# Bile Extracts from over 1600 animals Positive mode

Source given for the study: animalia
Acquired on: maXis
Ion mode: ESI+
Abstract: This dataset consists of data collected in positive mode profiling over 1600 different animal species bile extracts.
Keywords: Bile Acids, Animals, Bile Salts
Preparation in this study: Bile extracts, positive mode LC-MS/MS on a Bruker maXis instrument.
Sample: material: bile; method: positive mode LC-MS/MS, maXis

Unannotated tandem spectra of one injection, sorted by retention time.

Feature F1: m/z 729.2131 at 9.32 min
Product m/z: 729.2145 727.1907 727.0868 726.2535 726.1818 686.4022 685.4362 673.1597 452.4582 447.4300 418.9982 360.0370 359.0311 355.0488 302.1391 301.1351 299.0739 270.9692 243.9349 228.9645 226.9461 158.9639
rel_int: 999 113 17 43 43 21 35 41 18 22 22 19 20 17 19 76 23 26 21 20 38 20

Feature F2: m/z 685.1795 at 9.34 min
Product m/z: 685.1790 683.2412 683.1710 682.2053 357.0680 356.0705 355.0647 301.0606 300.0603 299.0605 285.0098 275.0857 245.0788 226.9531 225.0446 223.0670
rel_int: 999 15 23 7 7 10 14 9 6 16 6 5 6 6 18 18

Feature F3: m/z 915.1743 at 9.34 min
Product m/z: 915.1761 913.2732 858.1919 857.1913 856.2019 855.7635 855.7231 855.1998 472.8994 439.8804 432.0977 416.0417 371.8788 357.0748 336.9223 301.1319 299.0597 226.9551 225.0367 200.9508 158.9669 134.0318
rel_int: 999 20 18 22 18 18 28 41 17 20 17 19 19 19 17 32 37 53 18 30 37 18

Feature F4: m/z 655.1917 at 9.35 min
Product m/z: 655.1951 653.2078 652.2046
rel_int: 933 999 79

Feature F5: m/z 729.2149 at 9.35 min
Product m/z: 729.2091 727.2017 727.1412 726.7722 726.2202 726.1807 725.7734 685.4471 685.4036 560.4919 451.4789 451.3496 344.9482 302.1393 301.1438 299.0440 283.0211 252.8764 226.9648 226.9464 167.0529 158.9636
rel_int: 999 366 214 126 87 75 140 55 78 131 84 65 57 91 234 96 55 70 69 70 107 115

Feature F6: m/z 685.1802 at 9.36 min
Product m/z: 685.1805 683.2180 560.4992 373.0863 357.0706 355.0752 302.0567 301.0615 300.0602 299.0616 287.0028 285.0095 227.0316 226.9477 225.0471 223.0670
rel_int: 999 31 18 7 16 10 6 6 11 16 5 6 7 8 12 9

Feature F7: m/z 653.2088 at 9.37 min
Product m/z: 653.2034 651.1889 650.5516 650.2220 613.4960 611.5280 609.5018 609.4191 608.4094 415.0166 344.9698 327.0794 299.0681 237.0729 226.9539 226.0628 225.0545 200.9409 174.9527 167.0645 158.9702 135.0124
rel_int: 999 208 13 15 10 23 9 24 13 11 10 9 12 18 9 11 13 8 11 13 13 16

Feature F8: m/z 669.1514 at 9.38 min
Product m/z: 669.1518 667.1835 667.0791 666.5889 666.1910 640.5640 629.4493 565.5400 543.0881 357.0609 355.0619 305.0139 301.0545 299.0650 226.9535 225.0439 220.1567 200.9555 168.0543 158.9742 158.9619 128.0475
rel_int: 999 97 28 14 68 13 22 12 14 17 21 17 21 16 90 21 13 21 15 45 35 12

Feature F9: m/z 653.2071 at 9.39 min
Product m/z: 653.2054 651.5659 651.5253 651.1932 651.0274 650.5446 650.2421 650.1402 611.4490 609.4158 608.4132 586.5137 327.0712 313.1442 312.0457 300.0487 244.9856 237.0730 226.9532 216.9268 176.0774 158.9663
rel_int: 999 13 16 211 18 13 15 11 11 16 14 19 13 12 14 14 11 15 24 18 11 16

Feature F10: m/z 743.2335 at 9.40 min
Product m/z: 743.2353 741.2334 741.1305 740.7234 740.2593 740.1846 739.1726 687.1633 539.1415 523.1436 522.1555 521.1483 521.0955 463.4052 360.0331 359.0128 336.9099 301.1396 270.9908 270.9703 226.9550 200.9513
rel_int: 999 79 28 18 27 26 16 21 16 21 21 54 17 21 29 26 31 29 24 25 54 94

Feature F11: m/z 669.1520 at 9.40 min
Product m/z: 669.1536 667.5125 667.4100 667.2041 666.2646 666.2117 666.1544 629.3685 546.0817 544.0851 543.0996 355.0587 342.2249 301.1399 301.0413 300.0526 226.9559 225.0474 223.0661 216.9314 200.9523 158.9698
rel_int: 999 46 48 417 64 156 59 40 35 52 97 41 34 47 46 35 151 55 55 52 147 79

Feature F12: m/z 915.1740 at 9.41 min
Product m/z: 915.1755 858.2140 857.2161 856.7391 856.2294 508.9216 506.9543 437.8604 420.9712 381.2866 380.9331 356.0642 355.0756 352.8879 311.0070 301.1335 299.0591 294.9438 226.9536 216.9037 200.9450 174.9553
rel_int: 999 20 26 24 22 20 22 22 20 20 21 25 35 24 31 22 45 25 79 29 36 20

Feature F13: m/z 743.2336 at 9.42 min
Product m/z: 743.2273 741.2000 740.2503 740.1725 689.1949 687.1800 685.1622 523.1461 522.1523 521.1458 420.0016 360.0248 359.0324 336.9297 301.1382 245.0835 226.9613 226.9437 226.0442 216.9045 200.9530 158.9595
rel_int: 999 130 38 32 31 52 33 37 35 176 31 28 38 58 65 38 46 34 39 27 234 26

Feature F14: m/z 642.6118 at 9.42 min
Product m/z: 642.6163 640.4645 640.1957 640.1548 640.0974 640.0424 639.1836 639.1060 598.4820 543.1011 529.5326 528.5312 477.1621 359.0186 315.1207 301.1337 226.9402 218.9286 218.8778 200.9601 174.1526 158.9663
rel_int: 999 13 119 68 24 13 84 16 11 24 19 32 12 22 13 16 20 12 12 44 13 22

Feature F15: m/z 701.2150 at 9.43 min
Product m/z: 701.2084 699.1833 699.0671 698.2354 698.1891 698.0756 697.9814 697.1654 425.4438 358.9971 356.0736 355.0704 302.0561 301.0354 299.0580 227.0458 227.0095 226.9535 226.0359 225.0451 200.9556 158.9719
rel_int: 999 201 34 125 236 27 28 51 96 28 51 57 31 38 48 72 32 195 25 121 29 53

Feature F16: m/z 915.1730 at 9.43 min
Product m/z: 915.1761 855.6973 635.5294 429.0998 422.8920 359.0367 301.1395 256.9566
rel_int: 999 46 37 39 41 37 42 36

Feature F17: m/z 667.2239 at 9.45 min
Product m/z: 667.2237 665.2093 664.4415 664.2035 664.1561 418.9903 361.0225 360.0307 359.0203 355.0637 341.0266 303.0277 299.0615 285.0143 275.1000 239.0959 226.9545 225.0382 200.9540 167.0602 166.0722 98.1071
rel_int: 999 773 48 94 41 54 46 48 107 47 38 39 72 63 44 42 205 53 63 69 39 45

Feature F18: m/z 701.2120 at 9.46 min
Product m/z: 699.2414 699.1974 699.0447 698.2344 698.1899 697.2181 643.1473 426.4472 425.4415 371.0984 355.0620 299.0552 285.0145 226.9513 225.0516 158.9726
rel_int: 859 999 91 92 125 46 41 42 84 42 79 104 81 101 42 43

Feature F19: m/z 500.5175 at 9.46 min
Product m/z: 500.5164 498.4032 442.3648 227.9557 226.9526 225.0448 172.0362 158.9677
rel_int: 999 17 18 17 87 39 19 107

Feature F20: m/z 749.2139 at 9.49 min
Product m/z: 749.2133 747.2084 747.1483 746.2137 745.1932 431.0871 425.4445 425.3759 424.4464 360.0077 359.0214 356.0616 355.0690 303.0196 301.0457 299.0515 270.9781 245.0811 226.9512 226.0476 225.0512 216.9151
rel_int: 999 83 65 62 32 26 113 35 108 31 32 33 64 30 32 26 33 27 75 32 54 32

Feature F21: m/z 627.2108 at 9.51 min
Product m/z: 625.1715 349.0591 302.1441 301.1413 226.9501
rel_int: 169 128 147 999 62

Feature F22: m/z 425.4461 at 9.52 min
Product m/z: 425.4475 301.1487 301.1153 301.0781 285.2998 284.2916 257.2818 256.2657 256.1769 242.2847 228.2312 215.2583 214.2531 214.1945 200.2041 187.2289 186.2226 186.1861 158.1946 135.0118 117.0194 97.0862
rel_int: 999 30 19 22 19 65 36 323 22 31 62 75 291 19 30 33 261 25 27 19 28 19

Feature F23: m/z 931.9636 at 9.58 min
Product m/z: 481.4989 480.4938 479.4907 455.4828 454.4781 453.4748 268.3003 186.2240
rel_int: 61 340 979 53 325 999 76 58

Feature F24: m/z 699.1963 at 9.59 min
Product m/z: 699.1954 697.6560 697.1937 696.7353 696.2540 696.1972 660.1346 659.1042 657.3835 645.3759 562.4462 359.0074 355.0657 301.1320 301.0532 299.0455 297.0903 226.9537 226.9184 225.0462 223.0709 158.9637
rel_int: 999 11 66 12 11 20 14 17 12 21 11 12 20 14 11 13 11 113 11 24 12 37

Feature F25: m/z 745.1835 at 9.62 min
Product m/z: 745.1838 743.2032 742.6851 742.1607 705.1686 453.4795 373.0950 359.0221 357.0694 356.0723 299.0639 281.0601 270.9765 226.9530 226.9205 225.0457 224.0726 223.0647 200.9570 158.9661
rel_int: 999 28 7 7 7 7 6 6 5 9 7 5 9 36 6 10 6 7 12 26

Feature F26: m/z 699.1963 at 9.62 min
Product m/z: 699.1931 697.2653 697.2106 697.0795 659.1246 562.5137 479.4759 402.2862 362.9342 356.0786 302.1481 301.1300 301.0612 299.0617 270.9801 226.9520 226.8744 216.9260 200.9569 159.0072 158.9681 148.0376
rel_int: 999 65 108 34 31 30 24 25 24 43 23 23 35 50 31 279 22 34 52 27 132 23

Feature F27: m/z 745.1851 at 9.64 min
Product m/z: 745.1842 743.6758 743.2003 743.0874 742.5679 742.2197 742.1537 741.4468 741.2769 705.1298 359.0180 356.0517 355.0671 336.9219 301.1404 300.0753 299.0737 270.9753 226.9543 216.9283 200.9575 158.9663
rel_int: 999 10 58 14 7 7 11 10 10 7 8 8 9 11 9 10 11 8 55 16 44 54

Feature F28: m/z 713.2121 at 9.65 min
Product m/z: 713.2129 711.6884 711.3147 711.1987 710.6813 710.3259 710.2431 710.1977 489.0633 476.4703 475.4575 415.0221 359.0179 356.0736 355.0710 301.1416 299.0663 285.0134 206.8842 184.8960 172.0397 136.0045
rel_int: 999 24 23 333 18 19 42 35 18 21 35 19 29 37 35 87 24 33 23 24 18 18

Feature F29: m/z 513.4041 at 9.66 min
Product m/z: 513.4061 475.4534 386.2444 375.2469 345.2148 345.1630 318.1925 289.1334 283.2630 256.2648 226.9496 211.1547 184.8991 158.9652 108.9751 107.9762
rel_int: 999 135 44 47 274 46 38 48 51 96 52 41 51 86 40 49

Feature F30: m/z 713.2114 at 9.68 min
Product m/z: 713.2132 711.2004 711.0800 710.7497 710.1743 560.4997 475.4551 437.1523 373.0685 355.0788 301.1402 299.0698 226.9582 223.0559 158.9699 112.1270
rel_int: 999 945 62 52 43 38 49 46 41 66 111 39 96 46 44 40

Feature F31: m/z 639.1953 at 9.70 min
Product m/z: 639.1949 545.0913 544.0839 543.1024 501.4758 301.1356 301.0631 300.0653 299.0638 226.9542
rel_int: 999 5 9 17 11 5 6 9 12 11

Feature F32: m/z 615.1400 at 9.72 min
Product m/z: 615.1392 421.9908 420.9925 419.9884 358.0668 357.0664 356.0718 355.0682 305.0191 302.0611 301.0609 300.0637 299.0627 288.0069 287.0102 286.0134 285.0092 241.0960 240.0978 239.0973 169.0561 167.0598
rel_int: 999 6 14 6 16 47 24 24 6 6 18 16 20 5 18 11 16 14 12 21 6 20

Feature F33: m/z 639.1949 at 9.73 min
Product m/z: 639.1957 637.2714 637.1883 637.1448 636.6572 636.2581 588.3505 545.1008 544.0892 543.1097 502.4805 501.4672 450.4047 419.9948 315.1675 301.1403 299.0526 283.2748 227.9604 226.9510 200.9565 158.9687
rel_int: 999 10 6 11 9 9 6 8 21 26 18 22 7 7 7 12 10 7 10 16 17 17

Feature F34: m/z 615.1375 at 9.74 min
Product m/z: 615.1380 613.1786 420.9940 359.0619 358.0686 357.0661 356.0677 355.0677 305.0178 301.0588 300.0616 299.0621 288.0087 287.0089 286.0089 285.0106 241.0921 240.0958 239.0958 169.0553 168.0612 167.0575
rel_int: 999 8 17 7 18 38 20 21 6 18 13 19 6 15 9 18 17 16 28 6 8 20

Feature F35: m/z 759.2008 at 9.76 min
Product m/z: 759.2024 757.5329 757.1740 757.1122 537.1689 535.1646 480.4961 480.4586 479.4934 420.8831 355.0709 352.9131 336.9226 297.0799 294.9305 269.2994 268.3026 226.9535 225.0290 216.9295 186.2235 158.9694
rel_int: 999 6 52 10 6 14 23 13 97 7 11 13 6 6 9 10 16 32 7 29 15 10

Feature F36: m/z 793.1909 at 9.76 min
Product m/z: 793.1888 791.3173 791.2596 791.1610 789.2684 768.1553 767.1661 766.1757 765.1546 765.1169 467.5020 467.4612 453.4744 450.9919 294.9333 226.9557 216.9305 186.2249 158.9674 135.0333 131.1622 130.1605
rel_int: 999 32 18 29 16 16 29 24 31 22 39 14 49 20 14 70 22 23 14 13 20 36

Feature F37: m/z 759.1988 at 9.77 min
Product m/z: 759.2029 757.2394 757.1920 757.0710 756.1762 756.1458 537.1426 535.1566 480.5005 479.4891 420.8841 362.9332 355.0620 352.8881 299.0693 294.9393 268.3120 226.9542 218.9221 216.9257 186.2182 158.9682
rel_int: 999 64 82 12 15 12 12 16 25 109 18 15 26 15 13 12 17 51 13 38 18 14

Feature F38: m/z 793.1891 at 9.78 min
Product m/z: 793.1887 791.2614 791.2015 767.1671 664.4611 663.4523 608.3845 607.3947 551.3325 551.2955 496.2780 495.2685 468.5006 467.4906 453.4774 226.9516 216.9296 158.9664 132.1090 131.1680 130.1643 130.0679
rel_int: 999 68 93 51 84 89 51 133 59 65 51 62 58 66 59 147 68 68 74 178 841 59

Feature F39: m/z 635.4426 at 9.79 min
Product m/z: 635.4423 633.4567 633.1055 622.4234 622.3867 621.4266 620.4156 605.3768 580.3949 579.3782 579.2159 578.3830 578.2867 301.1414 299.0624 284.1577 244.1401 243.1382 243.0885 228.1176 226.9518 158.9664
rel_int: 999 27 44 18 18 37 95 18 19 33 18 27 24 23 27 18 39 170 37 54 270 112

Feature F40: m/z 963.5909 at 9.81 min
Product m/z: 687.4403 686.4389 685.4346 685.3149 302.1470 301.1401 299.1861
rel_int: 104 458 999 57 42 323 85

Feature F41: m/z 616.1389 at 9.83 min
Product m/z: 616.1375 614.5863 421.9883 420.9943 359.0553 358.0670 357.0624 356.0701 302.0588 301.0500 300.0613 299.0610 288.0066 287.0081 286.0099 285.0113 241.0907 240.0951 239.0941 169.0499 168.0614 167.0576
rel_int: 999 18 30 19 19 54 49 23 21 22 24 29 27 28 17 13 30 23 42 17 13 22

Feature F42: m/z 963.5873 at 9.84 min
Product m/z: 687.4293 686.4378 685.4340 302.1425 301.1387 299.1794 226.9535
rel_int: 77 463 999 57 278 92 72

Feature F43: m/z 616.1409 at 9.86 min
Product m/z: 616.1411 614.5882 614.5435 421.9727 359.0677 358.0700 357.0729 356.0754 355.0661 305.0146 303.0227 301.0615 300.0684 287.0113 286.0042 242.0915 241.0934 240.0991 239.0984 169.0544 168.0587 167.0618
rel_int: 999 26 16 20 27 29 43 31 23 16 20 37 32 24 19 25 34 34 31 20 26 39

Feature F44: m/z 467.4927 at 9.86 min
Product m/z: 467.4919 415.3334 342.2893 257.3007 256.3018 256.2462 229.2323 228.2755 215.2563 214.2582 214.2095 201.2209 200.2361 187.2341 186.2243 172.2101 129.9978
rel_int: 999 27 28 72 570 55 49 60 36 51 30 35 80 46 382 30 28

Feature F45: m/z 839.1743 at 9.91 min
Product m/z: 839.1728 837.2212 837.1722 781.1900 779.2135 686.4279 559.5328 430.9067 430.0898 373.0647 362.9331 362.8963 356.0632 301.1452 299.0526 294.9318 226.9517 223.0692 216.9257 200.9523 178.1273 158.9684
rel_int: 999 56 37 48 39 35 45 80 41 35 124 67 36 37 61 44 516 35 36 34 33 95

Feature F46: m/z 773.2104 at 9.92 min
Product m/z: 773.2096 771.2480 771.1963 770.2258 429.0884 373.0821 371.1108 362.9198 359.0281 356.0660 355.0692 299.0525 285.0032 227.9628 227.9376 226.9498 225.0406 223.0644 200.9550 196.1424 184.0747 158.9669
rel_int: 999 223 386 140 110 58 66 115 93 60 197 202 117 85 69 977 66 112 91 84 68 241

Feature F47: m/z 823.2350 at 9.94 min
Product m/z: 823.2327 821.2963 821.2245 820.2522 820.2003 819.2627 819.2134 687.4231 686.4498 686.3688 685.4335 685.3663 600.1650 597.1782 493.5093 359.0226 356.0754 355.0525 300.0555 299.0439 226.9536 158.9638
rel_int: 999 31 33 94 40 45 39 52 68 56 152 67 27 26 26 44 35 26 31 32 81 35

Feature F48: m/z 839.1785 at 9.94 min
Product m/z: 839.1749 837.2018 836.2845 836.2045 835.2629 835.2230 780.2234 430.9180 429.0717 372.1115 371.0996 362.9269 362.0267 361.0144 357.0724 356.0695 355.0650 301.1432 299.0690 226.9528 225.0458 158.9722
rel_int: 999 25 27 27 25 20 18 46 17 20 17 41 20 20 31 32 32 19 20 229 18 29

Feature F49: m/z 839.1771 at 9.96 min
Product m/z: 839.1779 837.2796 837.1902 836.2806 835.2784 430.9146 429.0913 373.1114 371.0971 362.9213 359.0255 358.0690 356.0702 355.0652 301.0622 300.0626 299.0651 294.9395 226.9548 225.0413 223.0645 158.9710
rel_int: 999 17 18 21 24 15 13 14 15 22 14 13 34 29 13 21 24 14 112 14 24 30

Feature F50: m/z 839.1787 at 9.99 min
Product m/z: 839.1777 837.2068 835.2717 430.9271 374.0807 373.0904 371.0961 362.9266 361.0228 360.0243 358.0702 357.0695 356.0739 355.0694 301.0571 300.0664 299.0661 285.0148 226.9547 225.0434 224.0665 223.0669
rel_int: 999 6 7 7 8 6 6 9 6 6 9 16 16 25 8 11 17 9 44 13 7 14

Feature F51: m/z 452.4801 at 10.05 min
Product m/z: 452.4798 312.3145 286.2016 285.2977 285.1943 284.2958 256.2641 243.2919 242.2813 214.2522 186.2239 116.1101
rel_int: 999 7 7 33 13 165 37 9 29 19 50 7

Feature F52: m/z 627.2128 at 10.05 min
Product m/z: 349.0579 302.1438 301.1401 226.9557 216.9236
rel_int: 123 180 999 49 66

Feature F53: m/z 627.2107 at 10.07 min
Product m/z: 624.5236 349.0565 302.1420 301.1391 226.9513 216.9250 158.9697
rel_int: 53 131 153 999 65 48 56

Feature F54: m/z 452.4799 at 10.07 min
Product m/z: 452.4797 285.3095 285.2831 285.1979 284.2910 270.2979 257.2668 256.2605 242.2858 215.2608 214.2546 191.0368 186.2221 186.1830 125.1239 121.1078 116.1121 102.0957
rel_int: 999 18 21 32 170 13 11 47 56 15 40 10 61 12 10 9 10 11

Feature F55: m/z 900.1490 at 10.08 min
Product m/z: 900.1501 898.3992 898.3193 898.1927 897.4111 897.3044 897.2656 897.1935 841.1616 840.1345 829.6953 559.5075 452.4846 420.8932 362.9474 354.8868 352.8965 301.1490 300.0550 226.9506 218.9230 158.9735
rel_int: 999 73 71 87 75 72 49 57 50 49 53 48 92 63 66 61 57 83 66 461 60 83

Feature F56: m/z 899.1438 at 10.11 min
Product m/z: 899.1499 897.3322 897.1920 896.2227 839.1780 625.8609 488.8609 453.4850 420.8991 362.9232 357.0703 355.0727 352.8978 352.8654 299.0548 294.9319 270.9697 226.9535 226.9212 216.9263 200.9540 158.9597
rel_int: 999 92 116 77 45 41 54 43 65 59 46 59 139 58 60 105 61 328 51 128 84 55

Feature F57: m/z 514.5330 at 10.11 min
Product m/z: 514.5327 512.5057 376.9454 283.2646 256.2726 176.0650 176.0242 175.0382 168.0006 148.0667
rel_int: 999 37 22 53 32 34 20 30 22 21

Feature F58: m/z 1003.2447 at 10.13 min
Product m/z: 1003.2434 1001.2930 445.1194 431.0820 430.0892 429.0812 373.0850 372.1017 371.0976 362.9361 361.0208 360.0258 359.0316 358.0699 357.0553 356.0591 355.0672 301.0638 300.0641 299.0648 285.0191 226.9552
rel_int: 999 10 12 9 9 18 18 11 16 8 10 14 23 9 13 26 39 13 14 16 9 17

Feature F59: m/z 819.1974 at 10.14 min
Product m/z: 819.1983 817.1845 816.1927 815.1782 791.2343 685.4360 483.5041 483.4474 482.4999 481.5068 481.4271 360.0308 357.0655 355.0435 301.0759 299.0560 226.9563 223.0739 216.9282 214.2621 200.9584 158.9676
rel_int: 999 147 18 10 17 9 10 9 36 143 12 10 9 9 8 9 15 9 16 13 10 8

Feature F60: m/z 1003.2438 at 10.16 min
Product m/z: 1003.2452 1001.2145 1000.1716 482.5066 481.4936 430.9162 429.0975 373.1030 372.1016 371.0988 362.9280 360.9823 359.0306 358.0637 356.0672 355.0666 299.0675 297.0754 285.0081 226.9563 223.0643 216.9313
rel_int: 999 14 14 18 34 10 11 19 22 21 18 11 18 11 29 21 19 11 19 33 11 10

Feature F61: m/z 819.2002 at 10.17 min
Product m/z: 819.2034 817.3745 817.2503 817.1907 815.2371 686.4447 530.5025 483.5143 482.5040 481.5078 372.9252 341.0204 337.1032 302.1458 301.0597 270.9671 226.9595 216.9332 216.9088 158.9717 135.0047
rel_int: 999 17 64 137 26 29 16 23 60 317 16 21 23 40 21 36 69 24 21 19 27

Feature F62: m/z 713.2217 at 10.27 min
Product m/z: 713.2172 711.4312 711.2629 711.2253 710.7447 710.6964 710.2398 710.1268 709.2674 508.9761 372.9929 357.0652 356.0644 301.0584 285.0030 281.1678 240.0797 226.9531 218.9036 158.9689 106.9740
rel_int: 999 50 63 42 44 56 44 41 81 43 47 53 53 65 41 43 44 133 62 59 58

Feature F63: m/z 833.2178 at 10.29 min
Product m/z: 833.2153 831.2045 830.1676 509.5350 508.5270 507.5228 507.4372 486.2528 355.0781 354.8973 352.8906 350.0649 349.0600 299.0661 269.3025 268.3018 226.9526 226.0382 216.9248 214.2565 200.9516 158.9676
rel_int: 999 128 14 18 75 269 19 12 13 14 13 15 17 14 16 55 84 12 22 20 14 31
